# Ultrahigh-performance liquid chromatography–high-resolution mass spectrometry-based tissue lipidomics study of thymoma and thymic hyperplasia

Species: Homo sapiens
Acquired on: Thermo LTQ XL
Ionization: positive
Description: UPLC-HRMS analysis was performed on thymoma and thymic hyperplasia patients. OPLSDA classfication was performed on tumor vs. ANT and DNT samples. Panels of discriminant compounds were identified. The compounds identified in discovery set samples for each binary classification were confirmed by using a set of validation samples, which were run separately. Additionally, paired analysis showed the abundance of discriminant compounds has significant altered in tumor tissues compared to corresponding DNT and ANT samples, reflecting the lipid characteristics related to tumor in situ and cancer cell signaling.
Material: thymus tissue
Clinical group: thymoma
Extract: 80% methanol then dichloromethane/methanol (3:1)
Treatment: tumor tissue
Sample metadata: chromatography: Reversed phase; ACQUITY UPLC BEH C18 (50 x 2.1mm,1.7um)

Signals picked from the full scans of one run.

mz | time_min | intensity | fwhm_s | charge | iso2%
174.802 | 9.54 | 3.5e4 | 10 | - | -
786.806 | 9.54 | 3.3e4 | 19 | 1 | -
786.331 | 9.54 | 1.8e4 | 15 | 2 | -
786.217 | 9.54 | 1.5e4 | 20 | - | -
787.333 | 9.54 | 1.1e4 | 17 | 2 | -
792.666 | 9.54 | 8.6e3 | 8 | - | -
757.557 | 9.54 | 8.6e3 | 16 | - | -
789.070 | 9.54 | 8.4e3 | 8 | 2 | -
785.972 | 9.54 | 8.3e3 | 10 | - | -
788.077 | 9.54 | 7.7e3 | 15 | - | -
787.692 | 9.55 | 3.2e4 | 14 | - | -
809.581 | 9.55 | 3.1e4 | 20 | - | -
786.410 | 9.55 | 3.1e4 | 14 | 1 | -
786.313 | 9.55 | 2.1e4 | 9 | 2 | -
787.790 | 9.55 | 2.0e4 | 14 | - | -
786.339 | 9.55 | 2.0e4 | 19 | 2 | -
786.255 | 9.55 | 1.8e4 | 16 | - | -
786.957 | 9.55 | 1.5e4 | 12 | 1 | -
794.857 | 9.55 | 1.5e4 | 21 | - | -
786.897 | 9.55 | 1.4e4 | 20 | - | -
824.552 | 9.55 | 1.4e4 | 13 | - | -
786.967 | 9.55 | 1.3e4 | 13 | - | -
798.087 | 9.55 | 1.2e4 | 15 | - | -
786.989 | 9.55 | 1.2e4 | 8 | 3 | -
756.553 | 9.55 | 1.1e4 | 20 | - | -
786.146 | 9.55 | 1.1e4 | 8 | - | -
780.235 | 9.55 | 9.4e3 | 20 | - | -
618.156 | 9.55 | 8.7e3 | 5 | - | -
788.046 | 9.55 | 8.2e3 | 11 | 1 | -
786.021 | 9.55 | 7.7e3 | 14 | - | -
196.833 | 9.57 | 3.1e4 | 9 | - | -
786.374 | 9.57 | 2.3e4 | 18 | 2 | -
786.227 | 9.57 | 1.4e4 | 14 | - | -
608.523 | 9.57 | 1.1e4 | 7 | - | -
788.087 | 9.57 | 1.0e4 | 11 | - | -
789.014 | 9.57 | 8.7e3 | 9 | - | -
789.361 | 9.57 | 8.5e3 | 13 | - | -
738.542 | 9.58 | 8.0e4 | 14 | 1 | 12
786.496 | 9.58 | 5.1e4 | 17 | - | -
198.721 | 9.58 | 1.4e4 | 21 | - | -
764.559 | 9.58 | 1.4e4 | 11 | - | -
786.190 | 9.58 | 1.3e4 | 23 | - | -
786.704 | 9.60 | 5.4e4 | 17 | - | -
786.930 | 9.60 | 1.4e4 | 5 | 1 | -
787.400 | 9.60 | 1.2e4 | 19 | 2 | -
732.588 | 9.60 | 9.3e3 | 17 | - | -
198.724 | 9.60 | 8.9e3 | 18 | - | -
787.151 | 9.60 | 8.5e3 | 15 | 3 | -
786.693 | 9.62 | 4.6e4 | 8 | - | -
786.422 | 9.62 | 2.0e4 | 5 | 3 | -
787.758 | 9.62 | 1.9e4 | 21 | - | -
786.121 | 9.62 | 1.3e4 | 15 | - | -
788.508 | 9.62 | 9.8e3 | 6 | 3 | -
811.653 | 9.62 | 9.3e3 | 8 | - | -
122.125 | 9.62 | 7.6e3 | 20 | - | -
110.059 | 9.62 | 7.2e3 | 7 | - | -
786.674 | 9.63 | 7.7e4 | 11 | 1 | -
809.648 | 9.63 | 4.5e4 | 24 | - | -
824.612 | 9.63 | 3.2e4 | 25 | - | -
787.537 | 9.63 | 3.0e4 | 7 | - | -
794.582 | 9.63 | 2.0e4 | 7 | - | -
787.869 | 9.63 | 1.2e4 | 7 | - | -
565.547 | 9.63 | 1.2e4 | 8 | - | -
788.983 | 9.63 | 8.3e3 | 8 | - | -
282.278 | 9.63 | 8.0e3 | 6 | - | -
198.717 | 9.65 | 2.0e4 | 7 | - | -
680.478 | 9.65 | 1.4e4 | 25 | - | -
788.558 | 9.65 | 1.3e4 | 5 | - | -
786.488 | 9.66 | 4.6e4 | 4 | - | -
196.837 | 9.66 | 2.6e4 | 6 | - | -
846.632 | 9.66 | 1.1e4 | 19 | - | -
194.377 | 9.66 | 7.8e3 | 14 | - | -
564.544 | 9.68 | 2.4e4 | 20 | - | -
786.772 | 9.68 | 1.8e4 | 8 | - | -
768.638 | 9.68 | 1.6e4 | 16 | - | -
577.482 | 9.68 | 1.1e4 | 11 | - | -
577.496 | 9.68 | 9.7e3 | 18 | - | -
660.554 | 9.69 | 6.4e4 | 16 | - | -
658.538 | 9.69 | 3.4e4 | 15 | 1 | -
796.633 | 9.69 | 1.7e4 | 9 | - | -
768.463 | 9.69 | 1.5e4 | 17 | - | -
429.256 | 9.69 | 1.2e4 | 7 | - | -
172.796 | 9.69 | 8.7e3 | 9 | - | -
681.481 | 9.69 | 8.1e3 | 20 | - | -
787.581 | 9.71 | 8.9e4 | 9 | - | -
540.533 | 9.71 | 8.2e4 | 15 | 1 | 5
728.602 | 9.71 | 5.9e4 | 15 | 1 | 13
196.835 | 9.71 | 3.1e4 | 16 | - | -
825.615 | 9.71 | 1.8e4 | 21 | - | -
758.605 | 9.71 | 1.5e4 | 17 | 1 | -
721.546 | 9.71 | 1.1e4 | 23 | - | -
172.685 | 9.71 | 1.1e4 | 12 | - | -
198.708 | 9.71 | 1.0e4 | 20 | - | -
798.596 | 9.71 | 7.9e3 | 18 | - | -
745.620 | 9.72 | 2.6e4 | 15 | 1 | -
192.141 | 9.72 | 1.7e4 | 16 | - | -
769.486 | 9.72 | 1.6e4 | 9 | - | -
788.644 | 9.72 | 1.0e4 | 10 | - | -
628.521 | 9.72 | 8.2e3 | 14 | - | -
192.391 | 9.72 | 8.2e3 | 15 | - | -
170.791 | 9.72 | 8.0e3 | 10 | - | -
653.519 | 9.72 | 7.8e3 | 12 | - | -
750.600 | 9.74 | 5.3e4 | 17 | 1 | -
661.557 | 9.74 | 2.8e4 | 15 | - | -
627.502 | 9.74 | 1.9e4 | 12 | - | -
769.602 | 9.74 | 1.6e4 | 20 | - | -
618.120 | 9.74 | 9.5e3 | 5 | - | -
768.519 | 9.75 | 7.1e4 | 11 | 1 | 11
786.550 | 9.75 | 3.7e4 | 6 | - | -
769.596 | 9.75 | 2.9e4 | 6 | - | -
768.610 | 9.75 | 2.5e4 | 7 | 1 | -
768.650 | 9.75 | 1.7e4 | 9 | 1 | -
787.700 | 9.75 | 1.0e4 | 5 | - | -
760.619 | 9.75 | 9.4e3 | 7 | - | -
847.636 | 9.75 | 7.6e3 | 15 | - | -
768.493 | 9.77 | 2.6e4 | 10 | 1 | -
768.620 | 9.77 | 2.4e4 | 16 | 1 | -
684.554 | 9.77 | 1.9e4 | 13 | 1 | -
768.477 | 9.77 | 1.9e4 | 9 | 1 | -
768.453 | 9.77 | 1.6e4 | 5 | - | -
768.663 | 9.77 | 1.5e4 | 14 | 1 | -
768.440 | 9.77 | 1.2e4 | 18 | - | -
768.422 | 9.77 | 1.1e4 | 10 | 3 | -
710.570 | 9.77 | 9.6e3 | 12 | - | -
635.541 | 9.77 | 9.3e3 | 16 | - | -
768.584 | 9.78 | 6.8e4 | 15 | 1 | -
884.518 | 9.78 | 1.7e4 | 16 | 1 | -
795.589 | 9.78 | 1.4e4 | 8 | - | -
972.492 | 9.78 | 8.0e3 | 19 | 1 | -
790.531 | 9.80 | 2.0e4 | 20 | - | -
772.564 | 9.80 | 1.9e4 | 16 | - | -
628.498 | 9.80 | 1.1e4 | 6 | 1 | -
856.524 | 9.80 | 9.2e3 | 21 | - | -
744.519 | 9.80 | 8.5e3 | 10 | - | -
198.721 | 9.80 | 8.3e3 | 5 | - | -
810.619 | 9.80 | 7.7e3 | 11 | - | -
577.490 | 9.81 | 8.5e3 | 7 | - | -
627.514 | 9.83 | 1.4e4 | 7 | - | -
585.591 | 9.83 | 8.2e3 | 21 | 1 | -
686.569 | 9.83 | 7.8e3 | 12 | - | -
196.837 | 9.84 | 1.8e4 | 8 | - | -
776.615 | 9.86 | 4.8e4 | 13 | 1 | -
882.603 | 9.86 | 4.4e4 | 14 | 1 | -
590.559 | 9.86 | 1.3e4 | 20 | - | -
791.534 | 9.86 | 1.1e4 | 17 | - | -
603.507 | 9.87 | 7.6e3 | 11 | - | -
768.522 | 9.89 | 3.5e4 | 8 | - | -
787.568 | 9.89 | 1.5e4 | 6 | - | -
708.509 | 9.89 | 1.3e4 | 20 | - | -
786.552 | 9.89 | 1.3e4 | 6 | - | -
114.091 | 9.89 | 8.0e3 | 19 | - | -
784.583 | 9.91 | 7.5e4 | 13 | 1 | -
826.628 | 9.92 | 4.1e4 | 15 | 1 | 18
888.643 | 9.92 | 2.3e4 | 26 | - | -
530.322 | 9.92 | 8.2e3 | 15 | - | -
688.585 | 9.94 | 1.6e4 | 16 | 1 | 19
662.570 | 9.94 | 1.1e4 | 14 | 1 | -
635.616 | 9.94 | 9.0e3 | 13 | - | -
712.586 | 9.94 | 8.3e3 | 12 | - | -
429.403 | 9.95 | 3.5e4 | 13 | - | -
609.602 | 9.95 | 1.2e4 | 16 | - | -
825.641 | 9.95 | 7.6e3 | 13 | - | -
709.512 | 9.95 | 7.3e3 | 12 | - | -
889.647 | 9.97 | 1.5e4 | 27 | - | -
436.340 | 10.00 | 2.3e4 | 15 | 1 | -
634.622 | 10.00 | 1.4e4 | 11 | - | -
589.564 | 10.05 | 9.3e3 | 17 | - | -
786.579 | 10.07 | 8.4e3 | 8 | - | -
686.216 | 10.08 | 9.3e3 | 7 | - | -
771.572 | 10.10 | 6.8e4 | 19 | 1 | -
812.717 | 10.10 | 2.0e4 | 6 | - | -
813.671 | 10.10 | 1.8e4 | 4 | - | -
908.618 | 10.10 | 9.3e3 | 11 | - | -
802.573 | 10.10 | 8.8e3 | 5 | - | -
790.587 | 10.11 | 1.4e4 | 21 | - | -
814.599 | 10.13 | 1.9e4 | 5 | - | -
552.533 | 10.13 | 1.6e4 | 15 | 1 | -
812.812 | 10.13 | 1.5e4 | 15 | 1 | -
755.566 | 10.13 | 1.2e4 | 6 | - | -
812.347 | 10.13 | 8.5e3 | 7 | 2 | -
813.774 | 10.13 | 8.4e3 | 15 | - | -
816.642 | 10.13 | 8.2e3 | 10 | - | -
812.565 | 10.14 | 6.3e4 | 14 | 1 | 19
812.525 | 10.14 | 2.4e4 | 19 | 1 | -
812.453 | 10.14 | 2.0e4 | 15 | 1 | -
812.291 | 10.14 | 7.2e3 | 9 | - | -
813.645 | 10.16 | 7.2e4 | 18 | - | -
812.551 | 10.16 | 3.7e4 | 8 | 1 | -
812.410 | 10.16 | 2.2e4 | 12 | - | -
812.394 | 10.16 | 1.5e4 | 20 | 2 | -
812.428 | 10.16 | 1.2e4 | 19 | 3 | -
813.828 | 10.16 | 1.0e4 | 13 | 1 | -
754.563 | 10.18 | 4.9e4 | 15 | - | -
835.597 | 10.18 | 1.7e4 | 18 | - | -
813.733 | 10.18 | 1.6e4 | 13 | 1 | -
712.232 | 10.18 | 1.6e4 | 16 | - | -
198.718 | 10.18 | 1.3e4 | 18 | - | -
794.865 | 10.18 | 1.0e4 | 20 | - | -
812.856 | 10.18 | 9.3e3 | 16 | 2 | -
849.652 | 10.18 | 8.3e3 | 8 | - | -
